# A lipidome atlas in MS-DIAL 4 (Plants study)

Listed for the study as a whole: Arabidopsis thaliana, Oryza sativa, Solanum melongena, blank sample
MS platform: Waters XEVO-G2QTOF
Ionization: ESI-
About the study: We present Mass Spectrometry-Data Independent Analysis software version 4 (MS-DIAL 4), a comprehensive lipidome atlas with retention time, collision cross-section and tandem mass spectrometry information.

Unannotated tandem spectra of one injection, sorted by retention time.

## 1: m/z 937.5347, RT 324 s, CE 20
  937.533 [100]
  541.210 [20]
  542.214 [10]
  526.181 [7]
  612.239 [5]
  891.544 [4]
  613.224 [4]
  543.204 [4]
  614.225 [4]
  892.519 [3]
  526.218 [3]
  540.207 [3]
  893.550 [2]
  580.186 [2]
  563.197 [2]
  527.198 [2]
  872.629 [2]
  615.250 [2]

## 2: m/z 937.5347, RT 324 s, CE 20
  937.536 [100]
  541.211 [27]
  542.210 [18]
  891.535 [10]
  543.223 [7]
  540.207 [6]
  526.181 [5]
  893.527 [5]
  892.539 [5]
  612.247 [4]
  612.206 [3]
  829.518 [2]
  613.237 [2]
  898.802 [2]
  527.188 [2]
  615.240 [2]
  558.147 [1]
  614.246 [1]

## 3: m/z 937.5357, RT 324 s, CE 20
  937.535 [100]
  541.196 [22]
  542.217 [9]
  541.220 [8]
  891.546 [4]
  543.218 [4]
  526.174 [3]
  540.211 [3]
  613.246 [3]
  527.177 [2]
  614.227 [2]
  537.190 [2]
  612.217 [2]
  535.208 [1]
  615.243 [1]
  782.856 [1]
  613.197 [1]
  483.211 [1]

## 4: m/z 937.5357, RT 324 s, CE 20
  937.536 [100]
  541.206 [18]
  526.188 [8]
  542.208 [6]
  615.224 [5]
  613.225 [4]
  892.539 [4]
  349.986 [3]
  891.528 [3]
  543.206 [2]
  612.250 [2]
  527.194 [2]
  598.237 [2]
  646.437 [2]
  542.780 [2]
  528.186 [2]
  363.319 [2]
  556.232 [2]

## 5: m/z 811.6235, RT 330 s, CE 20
  277.211 [100]
  324.692 [52]
  353.336 [39]
  765.604 [36]
  751.547 [35]
  277.231 [30]
  278.228 [26]
  531.408 [23]
  571.467 [23]
  550.402 [17]
  353.358 [14]
  747.630 [13]
  491.171 [11]
  572.437 [10]
  767.614 [10]
  117.063 [10]
  163.186 [10]
  538.973 [10]

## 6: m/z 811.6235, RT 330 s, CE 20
  277.210 [100]
  766.621 [56]
  531.165 [32]
  278.220 [29]
  353.352 [26]
  765.613 [20]
  338.229 [20]
  448.006 [16]
  202.107 [15]
  646.135 [14]
  767.588 [14]
  353.325 [13]
  196.038 [12]
  766.697 [11]
  748.577 [11]
  572.415 [9]
  693.465 [9]
  149.062 [8]

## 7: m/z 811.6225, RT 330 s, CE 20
  277.216 [100]
  353.345 [86]
  811.618 [85]
  550.391 [23]
  551.381 [20]
  732.605 [18]
  765.591 [15]
  456.259 [15]
  766.607 [13]
  233.229 [13]
  435.345 [12]
  310.290 [10]
  766.659 [10]
  140.010 [8]
  278.221 [8]
  388.143 [8]
  149.062 [8]
  219.071 [8]

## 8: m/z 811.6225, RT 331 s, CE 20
  277.212 [100]
  766.636 [30]
  765.630 [26]
  278.220 [25]
  149.059 [20]
  354.348 [16]
  551.403 [14]
  765.755 [14]
  435.311 [13]
  109.841 [12]
  624.497 [11]
  307.257 [9]
  311.293 [8]
  354.328 [8]
  310.155 [7]
  153.867 [5]
  278.243 [5]
  447.283 [5]

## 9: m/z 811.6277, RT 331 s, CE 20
  765.602 [100]
  766.637 [99]
  277.214 [88]
  811.625 [41]
  278.220 [36]
  353.326 [33]
  550.405 [33]
  765.659 [29]
  767.619 [29]
  354.343 [25]
  727.539 [19]
  767.668 [15]
  355.340 [14]
  534.802 [13]
  140.011 [11]
  188.083 [11]
  276.996 [11]
  435.333 [10]

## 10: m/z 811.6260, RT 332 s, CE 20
  277.218 [100]
  734.580 [57]
  354.349 [41]
  766.623 [35]
  353.339 [34]
  456.243 [27]
  278.217 [11]
  261.175 [9]
  292.932 [8]
  727.508 [8]
  551.377 [7]
  727.550 [7]
  286.344 [6]
  335.031 [6]
  402.919 [6]
  765.595 [6]

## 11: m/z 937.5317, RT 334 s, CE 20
  937.532 [100]
  541.211 [10]
  526.172 [6]
  891.531 [5]
  542.211 [4]
  543.212 [4]
  892.543 [4]
  527.193 [3]
  540.203 [3]
  544.249 [3]
  612.237 [3]
  539.195 [3]
  893.494 [2]
  614.242 [2]
  613.223 [2]
  528.184 [1]
  596.231 [1]
  508.053 [1]

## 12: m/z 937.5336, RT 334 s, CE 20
  937.534 [100]
  541.214 [32]
  542.209 [12]
  526.192 [9]
  612.220 [8]
  891.524 [7]
  540.194 [7]
  543.215 [6]
  892.532 [6]
  527.187 [6]
  890.482 [4]
  613.223 [4]
  528.199 [2]
  811.626 [2]
  879.468 [2]
  892.705 [2]
  893.519 [2]
  614.238 [1]

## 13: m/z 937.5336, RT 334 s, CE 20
  937.528 [100]
  541.216 [18]
  526.190 [10]
  541.191 [7]
  542.209 [7]
  613.214 [6]
  892.534 [5]
  612.220 [4]
  540.225 [3]
  614.235 [2]
  527.199 [2]
  543.211 [2]
  891.522 [2]
  613.258 [1]
  528.183 [1]
  526.144 [1]
  893.519 [1]
  544.212 [1]

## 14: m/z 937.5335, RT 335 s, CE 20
  937.531 [100]
  541.209 [23]
  542.219 [8]
  526.187 [8]
  891.530 [5]
  543.217 [4]
  614.236 [4]
  613.219 [3]
  612.232 [3]
  528.185 [3]
  527.184 [3]
  892.547 [2]
  540.199 [2]
  483.200 [2]
  893.544 [2]
  932.698 [2]
  539.189 [1]
  892.509 [1]

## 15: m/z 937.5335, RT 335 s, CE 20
  937.533 [100]
  541.211 [22]
  542.208 [12]
  526.195 [6]
  891.527 [6]
  892.523 [6]
  543.213 [5]
  527.195 [4]
  893.533 [4]
  614.227 [4]
  923.367 [4]
  613.228 [3]
  612.226 [3]
  540.390 [2]
  540.201 [2]
  528.198 [2]
  917.032 [1]
  537.209 [1]

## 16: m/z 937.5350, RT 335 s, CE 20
  937.535 [100]
  541.210 [23]
  542.209 [13]
  891.546 [7]
  526.190 [6]
  527.176 [5]
  540.201 [5]
  613.227 [4]
  543.220 [4]
  892.519 [4]
  614.234 [3]
  612.225 [3]
  543.193 [3]
  894.538 [2]
  893.530 [2]
  922.171 [1]
  509.185 [1]
  634.708 [1]

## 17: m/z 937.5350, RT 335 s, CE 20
  937.533 [100]
  541.213 [16]
  542.212 [11]
  526.184 [6]
  543.215 [5]
  613.219 [5]
  891.527 [5]
  527.194 [4]
  540.211 [4]
  614.219 [2]
  612.234 [2]
  893.516 [1]
  892.522 [1]
  109.114 [1]
  615.238 [1]
  826.323 [1]
  595.230 [1]
  553.215 [1]

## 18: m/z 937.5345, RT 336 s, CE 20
  937.532 [100]
  541.211 [23]
  526.187 [8]
  542.214 [6]
  540.195 [5]
  891.523 [5]
  543.209 [4]
  612.213 [4]
  892.531 [4]
  528.184 [3]
  613.221 [2]
  614.226 [2]
  527.158 [2]
  527.193 [1]
  582.497 [1]
  894.555 [1]
  536.208 [1]
  893.536 [1]

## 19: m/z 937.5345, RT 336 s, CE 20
  937.535 [100]
  541.203 [23]
  542.216 [9]
  526.182 [6]
  540.207 [5]
  892.526 [5]
  891.515 [5]
  543.202 [4]
  613.227 [3]
  527.181 [3]
  528.194 [2]
  614.240 [2]
  595.215 [2]
  612.223 [2]
  893.516 [1]
  935.453 [1]
  539.201 [1]
  556.345 [1]

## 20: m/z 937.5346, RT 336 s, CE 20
  937.535 [100]
  541.208 [31]
  542.213 [12]
  526.186 [9]
  891.524 [5]
  540.200 [5]
  543.215 [5]
  612.227 [5]
  527.179 [4]
  892.539 [3]
  613.222 [3]
  528.179 [2]
  893.531 [2]
  543.187 [2]
  614.244 [2]
  518.427 [1]
  554.218 [1]
  824.647 [1]

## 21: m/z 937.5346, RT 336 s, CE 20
  937.530 [100]
  541.211 [23]
  542.214 [12]
  526.193 [11]
  892.529 [4]
  540.204 [4]
  612.228 [3]
  613.217 [3]
  527.181 [3]
  891.519 [3]
  543.221 [3]
  893.547 [2]
  614.232 [1]
  485.213 [1]
  509.190 [1]
  537.219 [1]
  555.231 [1]
  528.179 [1]

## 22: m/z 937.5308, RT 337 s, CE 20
  937.530 [100]
  541.212 [28]
  526.187 [9]
  542.209 [8]
  891.514 [4]
  540.205 [4]
  892.523 [3]
  543.214 [3]
  613.235 [3]
  542.181 [2]
  614.240 [2]
  615.230 [2]
  527.184 [2]
  612.249 [2]
  612.217 [2]
  893.531 [2]
  582.226 [1]
  539.214 [1]

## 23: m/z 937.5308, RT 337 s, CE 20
  937.528 [100]
  541.208 [19]
  542.207 [10]
  526.184 [7]
  891.525 [5]
  612.222 [5]
  543.221 [4]
  892.523 [4]
  613.230 [4]
  540.208 [3]
  543.192 [2]
  527.188 [2]
  893.531 [2]
  541.341 [1]
  539.212 [1]
  614.224 [1]
  582.205 [1]
  538.218 [1]

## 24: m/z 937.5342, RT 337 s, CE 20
  937.532 [100]
  541.206 [28]
  542.212 [10]
  891.520 [8]
  526.185 [7]
  540.202 [5]
  612.225 [5]
  613.220 [3]
  527.187 [3]
  614.216 [2]
  892.570 [2]
  893.535 [2]
  596.226 [1]
  516.129 [1]
  381.910 [1]
  539.199 [1]
  495.225 [1]
  581.118 [1]

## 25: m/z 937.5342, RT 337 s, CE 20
  937.533 [100]
  541.208 [22]
  542.208 [12]
  526.182 [9]
  892.523 [5]
  543.208 [3]
  613.230 [3]
  614.229 [3]
  891.527 [3]
  527.185 [3]
  612.215 [2]
  601.606 [2]
  850.494 [1]
  540.180 [1]
  484.196 [1]
  541.305 [1]
  542.261 [1]
  893.530 [1]

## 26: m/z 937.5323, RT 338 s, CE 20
  937.537 [100]
  541.209 [18]
  526.179 [9]
  542.202 [8]
  891.509 [6]
  526.204 [5]
  613.233 [4]
  880.630 [3]
  543.198 [3]
  892.510 [3]
  614.227 [3]
  543.232 [2]
  536.204 [2]
  893.523 [2]
  540.205 [2]
  921.999 [1]
  894.555 [1]
  539.188 [1]

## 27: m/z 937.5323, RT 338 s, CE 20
  937.529 [100]
  541.209 [23]
  542.201 [12]
  540.193 [8]
  891.528 [8]
  526.188 [6]
  527.206 [5]
  892.555 [3]
  614.244 [2]
  612.224 [2]
  613.240 [2]
  613.209 [1]
  537.216 [1]
  529.921 [1]
  534.283 [1]
  526.124 [1]
  934.570 [1]
  543.252 [1]

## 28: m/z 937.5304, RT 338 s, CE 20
  937.534 [100]
  541.209 [30]
  542.204 [9]
  891.540 [6]
  540.202 [6]
  892.547 [6]
  526.200 [5]
  893.528 [4]
  543.225 [4]
  526.172 [3]
  892.505 [3]
  615.364 [3]
  614.243 [3]
  543.365 [3]
  527.183 [3]
  613.220 [2]
  564.191 [2]
  570.406 [2]

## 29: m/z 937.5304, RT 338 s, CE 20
  937.534 [100]
  541.208 [24]
  542.210 [13]
  892.522 [8]
  526.179 [8]
  612.240 [6]
  541.078 [5]
  543.205 [5]
  527.192 [4]
  891.524 [4]
  615.226 [3]
  613.246 [2]
  596.231 [2]
  540.210 [2]
  539.193 [2]
  893.535 [2]
  825.590 [2]
  563.209 [1]

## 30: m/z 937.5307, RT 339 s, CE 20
  937.534 [100]
  541.207 [23]
  892.531 [12]
  526.183 [11]
  542.213 [6]
  543.214 [6]
  613.250 [3]
  891.508 [3]
  614.227 [3]
  527.185 [3]
  669.278 [2]
  528.189 [2]
  612.211 [2]
  540.209 [2]
  870.653 [2]
  450.848 [1]
  817.541 [1]
  127.051 [1]

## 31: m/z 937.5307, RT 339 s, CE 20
  937.531 [100]
  541.207 [24]
  526.192 [13]
  542.221 [11]
  891.519 [7]
  612.216 [6]
  892.527 [6]
  483.194 [3]
  543.197 [3]
  613.207 [3]
  893.696 [3]
  540.202 [2]
  470.203 [2]
  614.253 [2]
  714.415 [2]
  597.214 [2]
  555.232 [2]
  878.359 [2]

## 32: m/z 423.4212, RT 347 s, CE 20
  423.419 [100]
  170.290 [1]

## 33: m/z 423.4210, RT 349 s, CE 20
  423.422 [100]
  405.415 [1]

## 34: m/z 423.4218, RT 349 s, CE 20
  423.422 [100]

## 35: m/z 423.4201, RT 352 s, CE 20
  423.421 [100]
  190.871 [1]

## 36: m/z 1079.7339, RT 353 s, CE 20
  277.217 [100]
  1079.735 [74]
  278.224 [9]
  991.263 [6]
  1033.781 [5]
  1060.557 [4]
  728.068 [3]
  1062.505 [3]
  741.536 [3]
  1048.797 [3]
  1032.587 [3]
  1034.714 [2]
  115.924 [2]
  495.298 [2]
  513.297 [2]
  253.094 [2]
  353.872 [2]
  755.496 [2]

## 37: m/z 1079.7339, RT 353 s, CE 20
  277.219 [100]
  1079.736 [87]
  278.224 [23]
  773.802 [11]
  278.305 [11]
  1050.477 [6]
  774.311 [6]
  1033.722 [5]
  704.301 [4]
  774.530 [3]
  1034.744 [3]
  279.231 [3]
  214.780 [2]
  931.331 [2]
  134.148 [2]
  1053.322 [2]
  994.455 [1]
  773.546 [1]

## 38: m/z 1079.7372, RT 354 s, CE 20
  277.218 [100]
  1079.736 [71]
  278.217 [14]
  424.418 [11]
  277.299 [10]
  279.213 [3]
  253.091 [3]
  434.269 [3]
  773.530 [2]
  1034.769 [1]
  284.751 [1]
  653.620 [1]
  1035.747 [1]
  175.162 [1]
  399.144 [1]
  473.332 [1]
  504.114 [1]

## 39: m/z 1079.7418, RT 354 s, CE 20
  277.217 [100]
  1079.747 [63]
  278.226 [14]
  1061.608 [13]
  513.310 [7]
  703.373 [3]
  1033.753 [3]
  638.414 [3]
  773.518 [2]
  541.280 [2]
  846.343 [2]
  279.229 [2]
  1034.708 [2]
  1034.757 [2]
  585.342 [2]

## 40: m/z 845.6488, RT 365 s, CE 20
  845.642 [100]
  297.351 [41]
  229.019 [28]
  418.133 [25]
  593.194 [19]

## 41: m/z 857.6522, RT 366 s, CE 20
  857.654 [100]
  353.337 [35]
  255.231 [27]
  145.179 [9]
  770.554 [9]
  769.604 [8]
  205.096 [7]
  425.988 [7]
  833.680 [7]

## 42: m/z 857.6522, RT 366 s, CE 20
  152.999 [100]
  155.069 [66]
  353.381 [57]
  770.574 [45]
  280.234 [41]
  353.354 [28]
  353.300 [27]
  595.070 [25]
  368.362 [18]
  796.578 [18]
  263.850 [17]
  415.222 [16]
  269.263 [15]

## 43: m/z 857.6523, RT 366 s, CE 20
  353.344 [100]
  845.642 [36]
  354.337 [35]
  826.601 [31]
  681.616 [24]
  176.844 [23]
  836.613 [22]
  153.999 [21]
  783.605 [18]
  828.619 [17]
  819.533 [16]
  121.014 [15]
  847.296 [15]
  825.384 [14]
  827.878 [13]
  225.802 [12]
  586.128 [12]
  641.325 [12]

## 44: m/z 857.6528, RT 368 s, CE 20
  489.400 [100]
  176.843 [42]
  847.661 [23]
  855.660 [23]
  132.824 [22]
  769.696 [21]
  826.622 [20]
  583.957 [19]
  149.133 [18]
  489.348 [17]
  283.302 [16]
  324.180 [16]
  373.232 [16]
  559.993 [16]
  826.664 [16]
  846.676 [16]

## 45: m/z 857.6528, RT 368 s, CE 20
  346.699 [100]
  570.900 [57]
  517.335 [49]
  150.848 [47]
  786.556 [45]
  316.876 [32]
  554.775 [32]
  614.400 [32]
  748.536 [32]
  768.878 [32]
  801.059 [32]

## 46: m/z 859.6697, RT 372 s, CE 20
  859.661 [100]
  255.287 [50]
  857.636 [38]
  255.242 [24]
  354.344 [12]
  379.904 [10]

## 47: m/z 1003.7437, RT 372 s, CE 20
  1003.748 [100]
  255.233 [38]
  747.504 [6]
  256.237 [6]
  277.205 [5]
  748.518 [5]
  765.551 [3]
  277.228 [3]
  278.199 [2]
  487.288 [1]
  113.022 [1]
  413.237 [1]
  749.526 [1]
  177.131 [1]
  113.028 [1]
  432.262 [1]
  743.517 [1]
  309.259 [1]

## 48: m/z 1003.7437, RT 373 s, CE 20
  1003.749 [100]
  255.233 [31]
  747.507 [9]
  277.217 [9]
  256.235 [5]
  748.518 [3]
  766.527 [2]
  157.011 [2]
  744.533 [2]
  748.691 [2]
  743.555 [2]
  748.638 [2]
  113.029 [1]
  487.302 [1]
  765.551 [1]
  748.785 [1]
  749.519 [1]
  725.524 [1]

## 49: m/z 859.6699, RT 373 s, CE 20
  599.406 [100]
  354.352 [91]
  236.000 [76]
  770.547 [61]
  101.121 [52]
  167.077 [52]
  412.029 [52]

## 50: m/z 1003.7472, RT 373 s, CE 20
  1003.747 [100]
  255.232 [29]
  747.509 [8]
  277.220 [6]
  256.235 [3]
  748.529 [3]
  987.138 [2]
  765.525 [2]
  139.004 [1]
  590.807 [1]
  111.013 [1]
  726.514 [1]
  743.538 [1]
  487.290 [1]
  157.007 [1]
  744.531 [1]
  257.241 [1]
  749.486 [1]

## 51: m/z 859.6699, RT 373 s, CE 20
  859.658 [100]
  771.597 [7]
  281.243 [7]
  129.105 [6]
  434.244 [5]
  354.352 [4]
  460.138 [4]
  151.052 [3]
  584.821 [3]
  486.323 [3]
  531.636 [3]
  635.724 [3]

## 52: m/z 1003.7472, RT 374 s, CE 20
  1003.747 [100]
  255.234 [28]
  747.504 [10]
  256.235 [7]
  277.222 [6]
  748.515 [3]
  743.533 [2]
  487.299 [2]
  278.215 [2]
  157.014 [1]
  257.250 [1]
  491.260 [1]
  744.526 [1]
  747.444 [1]
  725.507 [1]
  231.056 [1]
  744.437 [1]
  765.660 [1]

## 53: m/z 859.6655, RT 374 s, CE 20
  859.676 [100]
  850.699 [9]
  264.044 [9]
  347.955 [8]
  354.344 [7]
  104.024 [6]
  256.232 [5]
  827.647 [5]
  849.650 [5]
  672.460 [4]
  857.628 [4]
  269.243 [4]
  134.995 [3]
  204.756 [3]
  379.098 [3]
  780.595 [3]

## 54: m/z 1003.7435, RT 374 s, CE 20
  1003.743 [100]
  255.234 [29]
  747.509 [12]
  277.223 [6]
  743.524 [3]
  748.500 [2]
  256.243 [2]
  157.009 [1]
  138.994 [1]
  469.282 [1]
  257.239 [1]
  765.526 [1]
  487.276 [1]
  509.283 [1]
  725.509 [1]
  488.306 [1]
  989.404 [1]
  766.504 [1]

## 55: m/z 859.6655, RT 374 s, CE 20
  714.229 [100]
  447.188 [61]
  390.854 [55]
  414.653 [55]
  523.729 [55]
  603.137 [55]

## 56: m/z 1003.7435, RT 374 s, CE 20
  1003.746 [100]
  255.232 [39]
  747.497 [7]
  256.238 [4]
  277.215 [4]
  743.534 [4]
  748.502 [3]
  581.448 [3]
  487.285 [2]
  846.535 [2]
  749.508 [2]
  766.528 [1]
  157.017 [1]
  765.540 [1]
  113.024 [1]
  744.554 [1]
  257.254 [1]
  725.503 [1]

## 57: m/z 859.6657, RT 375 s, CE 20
  859.661 [100]
  540.125 [26]
  348.269 [8]
  178.135 [8]
  115.861 [7]
  279.240 [7]
  234.851 [6]

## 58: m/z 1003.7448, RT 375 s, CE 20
  1003.749 [100]
  255.234 [29]
  747.506 [9]
  256.233 [9]
  277.215 [4]
  748.515 [4]
  743.534 [3]
  113.017 [2]
  766.523 [1]
  744.524 [1]
  157.008 [1]
  278.226 [1]
  487.285 [1]
  113.025 [1]
  988.216 [1]
  986.235 [1]
  828.773 [1]
  765.501 [1]

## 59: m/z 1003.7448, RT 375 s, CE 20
  1003.750 [100]
  255.233 [23]
  277.221 [5]
  747.494 [3]
  256.240 [3]
  748.515 [3]
  396.001 [2]
  744.528 [1]
  743.539 [1]
  765.689 [1]
  231.050 [1]
  747.539 [1]
  765.523 [1]
  425.296 [1]
  278.221 [1]
  749.510 [1]
  767.518 [1]
  766.529 [1]

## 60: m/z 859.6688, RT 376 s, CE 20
  859.668 [100]
  136.893 [52]
  489.365 [16]
  270.257 [15]
  137.080 [12]
  255.228 [12]
  234.945 [10]
  263.145 [10]
  316.358 [10]

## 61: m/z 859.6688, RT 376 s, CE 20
  859.665 [100]
  255.235 [12]
  257.192 [11]
  332.887 [9]
  678.800 [6]
  575.580 [5]
  279.238 [5]

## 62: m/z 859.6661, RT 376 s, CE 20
  859.661 [100]
  852.643 [20]
  255.245 [18]
  509.367 [18]
  365.789 [18]
  771.647 [16]
  850.646 [12]
  819.408 [10]
  100.132 [9]
  564.104 [9]
  772.617 [8]
  102.934 [8]
  536.997 [7]
  770.582 [7]
  826.535 [7]

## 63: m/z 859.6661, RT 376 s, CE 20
  859.672 [100]
  255.231 [23]
  353.356 [20]
  314.350 [17]
  701.576 [17]

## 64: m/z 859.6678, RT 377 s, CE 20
  859.660 [100]
  491.349 [17]
  490.343 [15]
  341.680 [13]
  210.181 [13]
  510.170 [13]
  189.149 [11]
  241.205 [11]
  333.159 [11]
  550.145 [11]
  568.191 [11]

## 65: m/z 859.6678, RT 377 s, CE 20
  859.673 [100]
  771.581 [5]
  496.515 [4]
  763.567 [4]
  415.215 [4]
  489.328 [4]
  837.126 [3]

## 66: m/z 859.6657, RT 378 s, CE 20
  859.663 [100]
  255.233 [31]
  220.138 [26]
  421.170 [21]
  353.345 [20]

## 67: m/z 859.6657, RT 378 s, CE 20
  859.669 [100]
  297.244 [14]
  560.096 [12]
  818.883 [10]
  841.650 [10]
  167.848 [9]
  422.248 [9]
  835.807 [9]

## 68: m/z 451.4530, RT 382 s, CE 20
  451.453 [100]
  451.547 [1]
  451.749 [1]
  451.377 [1]

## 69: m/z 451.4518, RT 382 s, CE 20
  451.451 [100]

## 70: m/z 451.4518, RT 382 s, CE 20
  451.453 [100]

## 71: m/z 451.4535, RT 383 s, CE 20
  451.454 [100]

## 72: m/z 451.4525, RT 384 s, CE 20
  451.451 [100]
  433.433 [1]

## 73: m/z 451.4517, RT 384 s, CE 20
  451.452 [100]
  283.071 [1]

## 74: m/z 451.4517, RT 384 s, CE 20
  451.453 [100]
  312.025 [1]
